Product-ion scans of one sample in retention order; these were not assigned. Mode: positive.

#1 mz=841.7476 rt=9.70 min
223.063 6
266.998 4
281.050 14
297.081 6
341.015 9
355.070 26
356.070 7
371.100 27
372.100 8
429.088 14
430.093 4
445.116 11
503.103 4
737.443 6
764.509 8
776.532 7
794.549 8
841.745 100

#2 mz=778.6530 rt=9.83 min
193.016 2
221.047 14
237.042 4
461.296 6
473.329 22
489.323 4
491.337 5
579.537 2
713.575 3
725.609 8
731.565 2
743.622 96
760.646 3
761.630 19
778.662 100

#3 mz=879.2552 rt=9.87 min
223.065 5
266.997 4
281.050 14
282.052 4
297.081 6
341.018 9
355.071 32
356.069 12
357.071 5
371.102 32
372.102 10
373.096 4
429.089 12
430.093 7
445.119 14
446.119 6
819.443 14
879.253 100

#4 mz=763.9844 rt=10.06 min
184.073 5
185.076 1
579.531 9
763.990 100

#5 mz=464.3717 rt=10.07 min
74.097 57
149.032 2
207.031 2
223.066 4
338.343 5
341.024 6
341.943 1
343.004 3
343.021 4
377.253 2
391.295 3
403.995 2
429.089 7
431.085 8
447.118 11
447.340 1
447.411 2
464.375 100

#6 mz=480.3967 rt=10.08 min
88.113 75
89.115 30
90.120 4
167.992 11
223.066 3
281.051 3
371.096 2
372.966 4
420.206 2
445.122 3
445.256 2
462.244 3
462.269 2
463.360 2
463.402 3
480.397 100

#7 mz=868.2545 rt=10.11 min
562.792 1
563.787 20
563.829 1
564.800 17
565.804 9
565.850 1
580.540 2
596.880 1
611.866 10
611.892 5
612.873 4
612.895 4
613.878 1
613.901 3
764.151 1
773.312 1
807.976 1
868.257 100

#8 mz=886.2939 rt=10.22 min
580.824 5
581.835 47
582.835 5
612.884 2
613.891 26
614.894 2
886.295 100

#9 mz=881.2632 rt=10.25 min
575.800 1
576.807 11
577.804 12
578.811 9
579.820 6
580.829 5
581.838 3
608.854 7
609.867 7
610.868 6
611.855 1
611.883 3
612.872 2
612.899 1
820.964 1
821.454 1
821.470 1
881.264 100

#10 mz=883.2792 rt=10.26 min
577.798 1
577.824 1
578.813 16
579.822 18
580.814 4
580.835 5
581.828 5
609.844 1
609.870 1
610.874 8
610.924 1
611.880 9
612.884 4
613.873 1
613.894 1
823.267 2
823.425 2
883.273 100

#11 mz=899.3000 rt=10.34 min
593.833 1
594.844 13
595.850 16
596.854 10
597.857 4
598.869 1
599.500 1
601.514 1
609.860 1
610.873 8
611.877 8
612.885 5
613.884 1
896.436 1
899.303 100

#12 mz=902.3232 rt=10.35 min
596.857 4
597.863 47
598.864 4
612.882 2
613.891 25
614.892 2
902.323 100

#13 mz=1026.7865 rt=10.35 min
297.084 5
341.014 7
355.070 16
355.087 5
356.066 4
371.099 21
372.106 6
429.083 8
429.108 3
445.113 13
445.133 7
503.113 4
597.836 3
613.886 5
806.595 3
949.607 4
966.779 7
1026.787 100

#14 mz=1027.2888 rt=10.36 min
266.996 4
282.041 5
297.081 4
341.017 13
355.061 6
355.074 11
357.070 3
371.102 24
372.103 9
429.076 6
429.093 5
430.095 5
445.123 11
446.109 4
519.149 6
967.305 5
967.441 3
1027.293 100

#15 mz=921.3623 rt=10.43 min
611.876 3
612.883 4
613.888 20
614.892 64
615.895 100
616.898 90
617.902 3
632.849 5
633.858 4
918.354 8

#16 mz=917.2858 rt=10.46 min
610.875 3
610.929 2
611.877 30
612.882 100
613.888 76
614.894 22
914.414 5

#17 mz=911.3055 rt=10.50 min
605.838 1
606.846 13
607.852 17
608.858 16
609.864 13
610.870 9
611.877 6
612.889 4
613.892 1
911.308 100

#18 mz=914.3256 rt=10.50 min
608.862 2
609.866 25
610.871 28
611.878 22
612.883 13
613.888 5
614.892 1
911.403 1
914.324 100

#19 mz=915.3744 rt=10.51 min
609.865 11
610.871 94
611.878 100
612.884 64
613.889 24
614.893 3
912.406 3

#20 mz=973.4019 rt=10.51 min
74.095 3
74.100 1
610.870 11
611.863 7
611.888 9
612.866 3
612.895 4
848.569 5
888.441 7
915.295 5
973.405 100

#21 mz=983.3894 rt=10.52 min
88.113 6
283.046 3
430.098 2
920.599 3
923.318 76
924.284 5
924.304 8
925.301 9
925.331 3
925.367 3
947.467 16
966.255 5
983.398 100

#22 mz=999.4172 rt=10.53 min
100.115 2
102.129 5
355.070 10
371.110 4
372.095 1
430.089 10
445.122 3
504.081 3
613.893 11
721.447 5
783.447 3
917.246 9
917.285 4
939.360 8
939.460 4
939.572 4
955.447 4
999.414 100

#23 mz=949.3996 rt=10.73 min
611.872 1
612.883 11
613.889 6
643.939 2
644.938 22
645.946 11
646.933 1
646.968 1
949.401 100

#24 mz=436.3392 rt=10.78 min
71.087 1
88.114 1
113.131 2
149.022 46
167.032 8
217.054 3
261.043 3
261.151 3
279.160 8
377.127 15
391.284 62
419.310 2
436.341 100

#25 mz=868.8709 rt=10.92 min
253.252 2
254.256 2
579.534 53
580.537 100
581.539 100
866.053 3

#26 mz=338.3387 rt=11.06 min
59.063 100
60.065 18
60.083 27
88.112 5
149.021 7
205.085 3
256.261 3
279.157 5
303.302 6
321.315 8
338.341 95

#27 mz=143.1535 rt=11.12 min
57.072 1
59.063 19
60.045 4
60.050 1
60.089 2
69.076 2
83.091 4
84.082 9
101.109 20
102.092 14
125.106 3
143.153 100

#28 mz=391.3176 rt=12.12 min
71.087 3
113.132 3
149.023 100
167.033 14
261.148 3
279.158 9

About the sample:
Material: lipid standards
Run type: standard
Method: positive mode QTOF
Data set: Metabolomics Workbench ST000677 - GNPS - Nonalcoholic steatohepatitis (NASH) changes with S.Q. Leptin administrations
